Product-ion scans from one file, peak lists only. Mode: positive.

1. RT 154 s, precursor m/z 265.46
119.96	17
121.94	100
133.89	6
134.87	3
144.06	53
151.84	5
155.90	8
165.98	72
174.97	4
204.86	78
205.93	8
206.94	8
218.92	18
219.88	4
221.06	5
222.79	5
236.09	5
236.90	7
237.93	6
247.01	40
248.00	27
256.23	5

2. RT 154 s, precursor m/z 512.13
331.02	46
347.08	14
348.01	12
349.12	34
364.98	27
379.98	14
381.07	13
382.12	18
383.05	39
384.13	17
396.12	25
397.09	14
398.09	29
399.18	17
451.13	21
467.09	15
468.01	26
493.05	78
494.05	100
495.02	27
501.79	17
502.47	32

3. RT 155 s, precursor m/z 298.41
135.94	81
136.95	10
151.00	10
162.97	10
169.06	11
186.09	6
208.96	9
210.88	64
225.07	26
229.85	6
251.11	6
252.96	21
254.12	10
267.02	7
270.96	100
279.06	24
280.12	42
280.99	64
281.97	8
288.55	9
289.10	11
289.74	15

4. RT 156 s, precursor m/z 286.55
116.02	7
149.93	10
155.05	8
157.09	13
188.04	9
195.85	7
211.00	8
225.94	14
226.99	20
228.88	12
240.10	25
241.07	11
243.07	11
252.04	16
257.08	14
258.10	13
259.02	8
266.95	17
267.96	100
268.93	77
276.41	10
277.25	10

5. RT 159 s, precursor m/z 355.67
164.81	8
211.02	8
218.86	8
240.89	8
264.56	9
265.39	10
266.97	72
267.92	18
284.84	100
285.89	14
288.14	10
294.96	10
309.07	10
310.14	7
311.06	11
313.02	12
319.26	7
336.27	19
337.13	73
338.06	43
338.96	14
346.63	10

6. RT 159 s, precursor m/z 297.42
136.07	48
164.92	7
169.03	9
186.17	12
207.06	9
224.94	13
229.86	11
236.95	11
250.22	16
250.82	100
251.94	10
252.93	9
261.14	9
267.05	12
269.00	7
270.02	7
278.02	42
278.97	99
279.98	47
280.98	21
287.35	17
288.20	11

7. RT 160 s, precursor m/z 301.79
120.77	14
131.94	100
132.97	61
171.05	14
185.98	8
204.02	10
211.03	8
212.93	10
214.83	8
232.87	24
240.80	17
244.98	94
246.04	10
254.94	27
255.95	15
266.17	8
273.00	15
282.99	72
283.96	52
285.03	51
292.21	7
293.17	26

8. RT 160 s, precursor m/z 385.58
202.97	3
204.90	4
276.77	13
287.08	7
294.84	36
324.91	100
348.89	3
366.08	5
366.97	27
368.17	3

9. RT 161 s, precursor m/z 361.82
180.76	16
213.98	16
225.91	24
228.14	17
229.93	12
242.06	26
248.01	10
270.87	21
272.05	43
293.97	17
300.45	79
301.02	23
301.99	17
314.81	31
325.09	17
325.91	73
332.99	13
333.87	11
343.07	100
344.03	71
345.14	17
353.17	18

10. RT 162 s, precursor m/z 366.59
184.91	5
202.94	100
203.98	7
304.94	66
306.00	9
331.16	3
335.03	3
346.96	58
347.99	11
349.11	9

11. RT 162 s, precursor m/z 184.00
104.93	5
141.79	100
142.84	7
154.90	15
159.66	10
164.92	20
165.95	15
166.87	5

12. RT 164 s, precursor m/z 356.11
134.97	14
164.92	10
176.01	50
218.89	7
264.94	7
266.90	60
267.95	9
269.01	11
284.11	6
284.84	76
285.89	19
286.81	20
287.88	100
288.91	10
308.88	9
309.94	10
310.99	13
320.12	6
328.75	19
337.01	38
338.03	38
338.96	18

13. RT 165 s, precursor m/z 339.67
127.99	3
135.02	3
142.01	3
148.98	4
156.03	4
163.07	4
169.98	4
184.05	6
191.07	4
198.11	6
212.13	7
226.10	7
240.16	8
254.13	7
268.13	5
270.84	11
282.14	4
303.19	51
304.21	26
321.19	100
322.21	50
323.29	3

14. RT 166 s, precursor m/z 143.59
60.01	3
90.94	6
96.97	30
101.86	40
106.93	9
119.88	21
124.36	4
124.92	100
125.91	7

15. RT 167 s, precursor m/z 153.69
70.90	4
81.08	5
82.93	5
92.98	18
94.94	24
96.87	9
107.00	15
109.00	23
109.87	7
110.98	14
111.88	15
124.90	23
129.80	4
134.99	100
135.92	12

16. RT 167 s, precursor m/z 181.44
81.05	3
94.99	6
107.03	4
108.96	4
111.05	5
120.99	7
122.95	27
124.92	6
134.99	22
135.94	7
137.06	7
138.96	9
139.88	100
140.94	16
152.90	7
157.77	11
158.87	26
162.97	82
163.91	5
164.92	22
171.96	5
176.86	6

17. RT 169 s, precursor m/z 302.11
170.87	9
182.12	4
187.08	3
204.12	16
232.82	81
233.94	8
234.95	8
240.18	5
241.85	5
244.90	100
245.99	9
254.96	27
256.00	19
257.03	7
259.92	7
272.78	11
274.01	7
274.82	11
278.90	4
282.90	29
284.06	30
284.91	16

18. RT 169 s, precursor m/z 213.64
115.98	6
141.06	3
142.00	4
152.94	4
156.98	5
157.90	5
167.04	5
167.82	6
168.93	4
171.09	6
171.83	5
172.92	4
177.02	17
179.20	4
185.03	13
186.84	3
194.34	3
194.93	100
195.95	21
196.97	13
204.38	5

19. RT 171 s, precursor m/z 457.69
380.23	21
381.28	5
398.23	100
399.25	24

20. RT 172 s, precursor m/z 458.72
157.99	4
380.16	20
381.13	6
398.21	100
399.20	26
400.26	4

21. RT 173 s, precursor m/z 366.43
184.88	5
202.91	100
203.97	8
275.02	4
304.95	60
305.94	9
335.06	4
347.00	56
348.02	12
349.06	6
357.77	6

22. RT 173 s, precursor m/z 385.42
155.90	14
202.93	42
203.90	38
204.97	25
215.12	13
229.03	25
250.95	13
251.95	21
252.98	16
254.10	12
270.99	14
285.97	12
294.89	12
324.91	30
340.05	11
366.06	58
367.11	100
368.11	69
369.14	14
375.40	18
376.39	15
377.30	13

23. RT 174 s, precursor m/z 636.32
270.87	12
288.95	6
324.87	100
325.40	5
486.53	9
504.48	4
506.10	4
516.22	3
617.21	15
618.08	30
619.13	15
620.16	3

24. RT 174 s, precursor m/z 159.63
69.96	20
86.07	3
86.96	4
97.04	4
98.87	4
100.07	4
111.97	6
112.96	63
113.99	13
114.92	100
115.96	15
116.91	6
129.96	10
131.08	9
131.94	14
140.92	15
141.92	9
146.97	3

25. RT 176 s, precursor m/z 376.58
128.92	20
147.01	24
175.19	10
204.95	11
228.04	11
228.90	10
242.09	9
243.00	44
244.14	18
245.11	10
246.09	11
246.95	16
256.04	13
258.00	16
260.06	34
261.95	13
331.03	12
345.06	16
357.09	100
358.10	85
359.09	49
360.04	11

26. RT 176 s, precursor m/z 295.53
103.99	100
119.91	5
128.98	53
129.93	11
135.97	21
147.90	5
166.00	15
181.95	19
183.07	5
231.05	5
236.89	56
248.98	8
250.03	8
251.00	4
259.03	14
276.03	14
277.01	73
278.00	56
278.96	17
285.51	13
286.14	7
286.64	8

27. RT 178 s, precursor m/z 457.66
157.97	4
229.04	4
245.01	8
380.22	19
381.25	6
398.18	100
399.15	25
438.10	7
439.17	7
440.16	4

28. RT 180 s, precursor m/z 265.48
115.93	6
119.94	25
121.95	68
128.99	4
133.93	5
143.94	35
151.99	5
155.85	5
165.97	100
195.10	4
204.85	26
205.91	13
207.03	6
219.06	17
220.04	4
221.03	4
235.99	7
236.87	6
246.91	44
247.97	30
255.87	11
256.85	9

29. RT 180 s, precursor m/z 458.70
244.99	5
380.22	18
381.27	6
398.16	100
399.20	26
400.22	4
439.22	3
440.16	4
441.18	3

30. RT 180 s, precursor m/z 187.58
69.97	31
85.94	3
115.96	100
117.01	6
123.97	4
141.96	10
143.98	6
145.96	78
168.93	8
169.95	15
171.04	5
178.95	4

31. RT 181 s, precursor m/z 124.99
70.10	17
73.92	11
79.17	13
80.03	11
81.05	40
81.96	14
82.81	22
84.04	26
84.86	72
95.10	10
96.25	16
97.05	100
101.14	7
106.06	12
107.07	71
107.83	6
108.95	3
112.05	4
115.58	31
116.08	25
120.23	6

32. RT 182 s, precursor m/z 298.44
104.01	5
117.95	14
135.91	100
136.91	6
162.93	9
167.04	3
210.96	5
238.95	4
253.00	4
254.04	3
254.98	4
270.95	6
279.07	8
280.05	15
281.00	19
282.04	3
288.96	6
289.87	5

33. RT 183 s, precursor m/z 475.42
228.03	12
244.98	10
246.08	24
247.06	20
262.15	15
263.03	18
328.00	15
343.07	34
344.13	17
345.08	11
357.07	19
358.11	10
359.15	14
360.16	11
361.20	14
439.04	12
456.14	92
457.09	100
458.07	53
459.07	16
466.08	13
466.67	12

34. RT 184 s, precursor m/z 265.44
116.02	7
116.95	4
119.91	29
121.94	62
143.90	32
155.93	7
165.95	100
204.90	28
205.99	12
207.02	6
218.13	5
218.99	19
220.04	7
221.01	5
234.91	7
236.02	4
237.01	7
245.97	10
246.96	47
247.98	30
256.67	7
262.11	4

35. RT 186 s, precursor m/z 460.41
229.02	15
245.00	21
246.05	17
246.96	17
247.90	21
260.14	10
313.07	11
328.08	12
328.98	15
343.11	12
346.22	12
382.22	15
399.21	15
400.29	55
401.26	11
424.11	13
425.11	12
441.17	52
442.14	100
443.13	48
450.43	20
451.21	12

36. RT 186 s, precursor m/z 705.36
327.03	9
476.18	11
500.30	9
525.06	19
543.10	19
557.00	10
558.08	12
573.18	13
585.16	12
587.10	11
588.16	9
589.14	14
590.35	11
634.51	12
644.33	11
645.09	16
659.78	9
686.31	76
687.30	100
688.22	60
694.70	11
695.43	12

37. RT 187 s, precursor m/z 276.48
117.97	3
129.00	27
146.99	13
156.97	9
158.00	6
175.06	10
175.98	8
205.00	5
214.97	4
216.03	6
217.06	4
229.99	5
231.10	5
232.02	17
240.02	5
240.88	4
248.00	9
257.02	12
258.01	100
259.01	90
260.07	4
266.76	5

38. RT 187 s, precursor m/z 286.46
115.90	6
153.95	6
155.05	12
157.08	11
165.97	9
188.05	9
195.04	7
207.99	10
210.98	6
212.01	7
226.00	15
227.04	13
239.99	13
240.99	11
250.95	12
251.98	9
257.08	20
258.10	8
266.98	35
268.02	100
268.95	65
269.96	6

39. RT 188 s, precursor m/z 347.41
128.99	26
129.96	8
135.95	8
146.99	30
175.03	7
184.90	23
213.94	9
215.06	12
215.96	9
219.07	6
228.03	9
229.09	15
230.02	10
232.99	6
258.07	6
286.90	5
301.07	6
303.08	8
311.00	9
328.11	29
329.04	100
330.01	24

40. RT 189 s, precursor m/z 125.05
56.09	6
69.02	7
70.05	11
79.94	10
80.95	14
82.03	22
82.83	6
84.97	37
95.99	10
97.06	32
105.93	19
106.99	21
108.01	100
108.98	15
112.10	13
116.18	5

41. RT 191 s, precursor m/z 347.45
128.96	35
129.90	17
131.96	9
135.95	22
147.01	31
148.01	12
174.98	9
184.92	22
198.93	14
212.98	25
213.99	12
214.99	30
216.01	12
227.89	16
228.99	47
229.99	9
303.04	12
311.07	16
328.04	47
329.02	100
329.99	48
337.13	12

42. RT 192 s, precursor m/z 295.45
103.97	37
119.97	4
129.00	74
129.98	7
135.97	20
147.93	7
165.93	15
181.97	22
183.03	3
236.86	20
249.00	10
250.10	5
258.99	11
276.11	33
277.01	100
278.00	29
278.93	8
285.88	14

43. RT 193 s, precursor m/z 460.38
229.08	14
244.97	26
246.00	16
246.99	15
248.11	25
263.07	11
313.01	10
327.12	14
328.04	19
328.98	12
343.04	17
346.17	11
399.17	20
400.21	59
401.37	13
415.09	10
425.06	12
441.08	53
442.08	100
443.07	48
444.10	13
450.07	13

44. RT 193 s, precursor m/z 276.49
118.00	5
128.96	31
129.91	4
146.94	16
156.98	10
157.94	5
175.02	11
175.96	8
201.03	4
205.00	7
214.07	5
217.04	4
230.01	6
231.06	4
231.98	18
240.05	6
241.03	4
247.98	10
257.07	14
258.05	100
259.03	94
260.09	5

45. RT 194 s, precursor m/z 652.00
324.95	14
486.16	10
487.09	12
505.05	9
509.18	11
519.13	8
521.23	15
522.03	15
535.20	10
536.19	13
537.33	10
606.17	8
607.18	10
608.29	13
616.14	9
632.27	38
633.28	100
634.27	76
635.18	27
636.25	8
641.65	11
642.29	8

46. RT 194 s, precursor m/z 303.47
128.97	9
130.03	4
146.98	9
157.01	4
170.95	8
175.12	25
204.02	5
204.95	33
212.97	8
215.04	4
226.96	6
244.09	4
245.03	16
256.18	4
256.96	9
259.98	4
268.00	5
284.11	23
285.05	100
286.05	51
287.00	38
293.74	8

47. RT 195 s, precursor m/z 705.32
361.99	13
362.97	15
524.99	25
543.06	36
557.15	18
572.11	18
573.13	28
574.29	13
575.23	13
586.18	22
588.21	14
589.18	16
590.13	15
645.10	24
659.97	21
661.03	12
669.02	13
685.19	25
686.15	100
687.22	95
688.27	51
689.40	14

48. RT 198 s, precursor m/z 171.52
70.12	4
72.11	14
85.07	3
86.02	5
89.02	4
100.05	6
108.94	4
114.93	6
124.94	23
126.00	20
126.99	4
127.98	4
129.13	4
140.98	4
143.01	14
143.91	6
152.95	100
153.91	16
155.07	6

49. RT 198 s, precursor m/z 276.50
117.94	3
128.97	30
131.91	4
146.95	11
156.98	9
158.07	5
175.01	15
176.04	13
205.00	6
214.12	4
215.04	6
216.09	5
217.08	4
230.04	10
231.02	4
232.02	19
240.10	8
240.99	4
247.92	9
257.08	18
258.05	100
259.03	99

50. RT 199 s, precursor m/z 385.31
155.96	17
175.00	16
202.93	52
203.93	32
204.94	32
214.99	24
229.05	30
251.02	22
252.00	23
252.98	19
254.03	17
270.01	18
271.11	12
286.06	17
294.83	20
324.93	35
340.11	12
366.07	74
367.07	100
368.08	70
369.09	16
376.59	18

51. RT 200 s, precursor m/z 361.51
128.98	26
129.94	11
146.96	17
147.90	11
175.02	8
212.97	30
213.99	16
227.02	13
228.01	16
228.99	37
229.98	17
231.98	8
242.00	10
243.01	12
246.06	12
325.04	11
325.90	21
342.07	29
343.03	100
344.04	54
351.45	19
352.20	10

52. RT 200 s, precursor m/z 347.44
128.98	32
129.94	16
135.95	25
146.96	32
174.96	9
184.89	27
198.86	12
213.01	15
213.93	9
215.07	22
218.99	8
227.05	9
227.96	11
228.95	36
233.03	8
303.07	10
311.10	16
328.13	46
329.06	100
330.00	49
331.00	10
337.13	10

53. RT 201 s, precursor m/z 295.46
103.98	43
120.02	8
128.99	69
130.02	10
135.97	22
147.82	8
166.00	20
181.94	21
196.97	3
236.91	24
247.93	4
248.95	12
249.95	4
258.95	13
275.99	23
277.01	100
277.99	38
279.01	13
285.41	10
286.15	12
287.33	4

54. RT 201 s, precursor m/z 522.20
178.85	13
179.91	13
279.04	11
324.95	12
349.97	9
390.06	16
391.98	13
393.03	10
404.13	9
407.23	9
477.21	10
485.19	10
486.35	44
486.96	17
503.14	59
504.24	100
505.18	24
506.22	14
511.56	11
512.27	13
512.83	13
513.48	12

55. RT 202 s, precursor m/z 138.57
68.08	4
69.04	4
72.06	55
80.99	5
82.05	4
84.43	5
93.10	4
94.03	39
94.93	18
96.06	10
96.97	7
108.14	5
108.99	14
109.83	21
111.02	14
112.03	6
119.94	45
121.05	100
122.02	7
128.95	12
129.47	94
130.10	11

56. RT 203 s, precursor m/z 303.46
129.04	9
130.05	5
147.04	9
156.92	7
171.05	7
174.97	29
203.96	6
204.99	37
212.92	8
214.90	5
227.01	7
244.04	7
245.00	15
256.94	7
257.92	5
260.05	5
268.01	6
284.10	27
285.10	100
285.99	58
287.01	53
293.78	6

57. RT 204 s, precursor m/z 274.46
129.04	3
140.01	5
141.96	7
156.01	3
156.95	32
157.96	5
174.99	60
199.10	6
214.01	5
214.94	17
215.90	3
229.03	4
237.95	4
239.00	14
240.09	3
255.10	4
256.04	50
257.02	100
258.11	9
264.66	8
265.49	4

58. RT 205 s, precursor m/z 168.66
69.97	4
94.96	13
119.97	100
121.00	32
121.99	89
123.98	15
126.97	5
141.04	5
149.94	24
150.90	29
151.97	28

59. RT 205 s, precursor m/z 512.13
269.08	13
364.10	14
365.01	100
379.11	14
380.04	15
381.05	12
383.04	25
395.14	12
396.07	54
397.12	23
398.07	15
399.06	16
400.10	12
451.97	24
468.14	12
493.11	79
494.12	100
495.13	42
496.20	16
501.72	15
502.51	34
503.32	14

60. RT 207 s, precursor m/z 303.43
129.00	9
129.98	4
146.93	9
147.93	4
157.01	4
170.96	5
175.00	25
203.98	5
204.97	36
213.10	8
215.07	4
227.00	5
244.03	7
244.98	13
256.95	10
258.02	5
260.14	4
284.05	22
285.04	100
286.05	50
287.03	44
294.38	4

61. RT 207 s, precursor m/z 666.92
324.09	14
486.10	12
527.07	22
534.18	17
536.12	14
537.21	11
538.25	10
548.27	13
549.23	11
550.21	16
552.17	9
621.26	11
622.22	12
623.22	13
629.19	11
630.17	13
631.23	11
647.09	57
648.18	100
649.20	79
650.32	23
656.25	12

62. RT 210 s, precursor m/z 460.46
215.07	9
229.03	14
244.95	22
246.09	16
246.92	15
247.96	26
263.00	10
313.06	9
328.12	12
329.07	13
343.17	11
345.12	9
382.17	9
399.27	18
400.21	51
416.18	11
425.13	17
441.22	50
442.07	100
443.10	42
450.70	9
451.41	10

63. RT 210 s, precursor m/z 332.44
117.98	12
129.02	35
146.96	15
166.04	9
175.01	19
198.99	49
200.02	10
200.98	17
202.94	44
210.94	14
212.99	20
215.00	41
226.97	20
241.99	18
242.99	38
287.97	12
296.05	18
313.05	49
314.04	100
314.99	30
322.66	9
323.33	18

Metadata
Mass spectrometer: LTQ FT
Preparation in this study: Direct infusion of bacterial extracts or nanoDESI-MS/MS sampling from agar cultures on LTQ FT instrument.
Method: nanoDESI-MS/MS direct sampling
Medium: ISP2 agar
Run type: medium control
Project: Molecular networking as a dereplication strategy -Figure 4
